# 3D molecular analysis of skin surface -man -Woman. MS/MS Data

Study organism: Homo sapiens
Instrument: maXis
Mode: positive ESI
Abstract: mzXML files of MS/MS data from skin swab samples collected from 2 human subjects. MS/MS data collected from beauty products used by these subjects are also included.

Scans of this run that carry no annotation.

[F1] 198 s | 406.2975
{"peaks": [[133.093, 527], [177.116, 1000], [226.016, 538], [243.152, 538], [265.165, 893], [291.114, 495], [326.096, 527], [329.096, 538], [351.083, 602], [371.217, 516]]}

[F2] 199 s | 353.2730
{"peaks": [[153.088, 323], [186.923, 385], [189.804, 338], [299.019, 323], [309.140, 338], [314.322, 315], [324.653, 531], [351.139, 362], [351.173, 1000], [351.292, 331]]}

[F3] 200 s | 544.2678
{"peaks": [[133.088, 229], [140.045, 180], [153.065, 330], [165.097, 195], [181.051, 1000], [185.075, 180], [229.921, 187], [313.144, 183], [482.206, 214], [507.526, 221]]}

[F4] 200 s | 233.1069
{"peaks": [[103.060, 741], [113.969, 897], [140.148, 1000], [154.992, 914], [192.980, 862], [194.107, 845], [202.124, 983], [205.040, 810], [206.064, 914], [231.103, 914]]}

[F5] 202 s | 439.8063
{"peaks": [[177.106, 700], [254.140, 1000], [280.118, 554], [373.174, 482], [395.215, 463], [437.214, 627], [437.249, 473], [437.283, 845], [437.766, 763], [438.181, 491]]}

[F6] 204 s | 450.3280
{"peaks": [[133.086, 1000], [155.101, 387], [177.112, 750], [199.125, 476], [221.136, 823], [223.151, 403], [243.148, 806], [287.181, 500], [321.146, 403], [406.750, 444]]}

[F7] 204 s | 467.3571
{"peaks": [[221.140, 227], [262.131, 187], [396.114, 207], [450.280, 207], [451.150, 167], [458.788, 343], [459.293, 333], [461.263, 1000], [461.769, 287], [462.265, 183]]}

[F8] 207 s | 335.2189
{"peaks": [[120.080, 783], [175.150, 750], [206.119, 750], [207.060, 883], [250.115, 716], [263.089, 767], [294.113, 833], [316.694, 783], [318.133, 850], [333.167, 1000]]}

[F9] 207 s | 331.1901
{"peaks": [[95.050, 526], [115.058, 516], [152.078, 495], [194.079, 610], [241.162, 568], [277.183, 474], [287.058, 547], [287.130, 1000], [295.185, 537], [312.663, 495]]}

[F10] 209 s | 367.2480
{"peaks": [[192.876, 450], [223.130, 423], [239.142, 406], [251.132, 504], [289.071, 604], [291.159, 406], [306.948, 450], [347.184, 459], [349.847, 406], [365.191, 1000]]}

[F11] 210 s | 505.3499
{"peaks": [[133.087, 799], [241.156, 383], [320.184, 565], [421.951, 455], [430.115, 442], [470.405, 377], [475.220, 474], [500.373, 377], [502.810, 1000], [503.310, 468]]}

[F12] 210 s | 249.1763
{"peaks": [[111.047, 606], [128.948, 689], [166.066, 918], [174.974, 492], [180.035, 803], [215.058, 738], [229.042, 836], [231.007, 918], [234.083, 803], [247.153, 1000]]}

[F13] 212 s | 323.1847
{"peaks": [[78.972, 611], [160.158, 566], [179.142, 489], [188.076, 489], [201.015, 467], [237.150, 555], [265.108, 489], [317.786, 555], [321.167, 522], [323.183, 1000]]}

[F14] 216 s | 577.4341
{"peaks": [[254.146, 545], [276.151, 473], [298.181, 545], [366.140, 526], [452.158, 553], [533.658, 482], [568.852, 446], [570.369, 473], [571.336, 1000], [575.876, 473]]}

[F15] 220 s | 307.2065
{"peaks": [[75.081, 706], [135.081, 676], [145.017, 618], [165.084, 603], [187.113, 588], [210.056, 574], [211.186, 853], [222.171, 1000], [246.118, 603], [305.149, 750]]}

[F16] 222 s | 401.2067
{"peaks": [[123.043, 427], [135.139, 446], [210.068, 427], [216.097, 446], [284.189, 455], [293.081, 473], [382.806, 518], [383.146, 1000], [383.336, 409], [385.239, 427]]}

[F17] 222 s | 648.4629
{"peaks": [[133.088, 836], [155.098, 968], [183.047, 852], [201.119, 820], [290.194, 1000], [353.219, 803], [463.279, 968], [494.300, 984], [589.089, 885], [646.375, 918]]}

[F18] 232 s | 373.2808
{"peaks": [[137.025, 800], [182.957, 717], [184.954, 817], [242.053, 833], [264.074, 800], [293.185, 733], [327.261, 1000], [337.213, 933], [355.080, 800], [356.200, 833]]}

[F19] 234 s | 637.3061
{"peaks": [[128.952, 651], [161.099, 803], [175.096, 682], [281.029, 757], [283.085, 818], [342.138, 712], [435.263, 682], [574.204, 667], [580.760, 651], [635.203, 1000]]}

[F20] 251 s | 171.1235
{"peaks": [[98.016, 648], [101.006, 446], [108.090, 459], [110.981, 541], [111.046, 581], [115.035, 608], [125.097, 1000], [125.965, 446], [130.010, 689], [169.052, 527]]}

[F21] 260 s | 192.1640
{"peaks": [[82.976, 230], [91.056, 276], [91.072, 328], [119.049, 1000], [131.004, 299], [137.111, 224], [144.819, 241], [144.963, 230], [149.015, 259], [149.988, 259]]}

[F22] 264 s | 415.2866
{"peaks": [[105.115, 274], [137.064, 287], [144.106, 293], [187.925, 281], [227.128, 1000], [242.052, 323], [355.117, 329], [356.107, 274], [397.214, 1000], [413.265, 628]]}

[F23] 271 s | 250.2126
{"peaks": [[104.999, 652], [111.087, 652], [157.896, 638], [171.186, 1000], [221.222, 623], [225.018, 608], [229.110, 768], [234.201, 899], [240.114, 710], [248.210, 870]]}

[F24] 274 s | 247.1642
{"peaks": [[120.082, 370], [132.021, 543], [150.822, 62], [194.126, 592], [229.053, 543], [229.116, 1000], [231.175, 543], [235.088, 444], [237.115, 642], [245.111, 629]]}

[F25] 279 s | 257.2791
{"peaks": [[107.968, 1000], [117.073, 712], [157.083, 673], [166.939, 884], [200.198, 808], [211.140, 615], [211.238, 692], [215.981, 692], [223.166, 692], [233.101, 673]]}

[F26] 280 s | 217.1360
{"peaks": [[135.006, 909], [174.102, 1000], [174.993, 655], [177.956, 564], [179.019, 655], [207.126, 509], [215.125, 564]]}

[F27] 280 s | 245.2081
{"peaks": [[98.978, 641], [123.119, 489], [153.005, 457], [181.159, 826], [203.139, 489], [204.136, 598], [226.127, 674], [227.165, 1000], [243.230, 446], [243.255, 522]]}

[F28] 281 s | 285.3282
{"peaks": [[145.118, 190], [195.118, 217], [207.888, 227], [231.058, 227], [240.232, 1000], [241.236, 227], [244.088, 360], [244.237, 243], [259.939, 217], [265.185, 249]]}

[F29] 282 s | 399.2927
{"peaks": [[99.049, 1000], [116.998, 768], [155.109, 910], [158.075, 982], [161.058, 929], [211.131, 768], [275.034, 929], [329.078, 910], [332.124, 804], [356.984, 768]]}

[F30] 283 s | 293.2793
{"peaks": [[102.094, 568], [160.040, 522], [160.135, 1000], [161.141, 568], [209.116, 613], [212.960, 568], [236.116, 625], [263.080, 500], [273.236, 591], [287.150, 522]]}
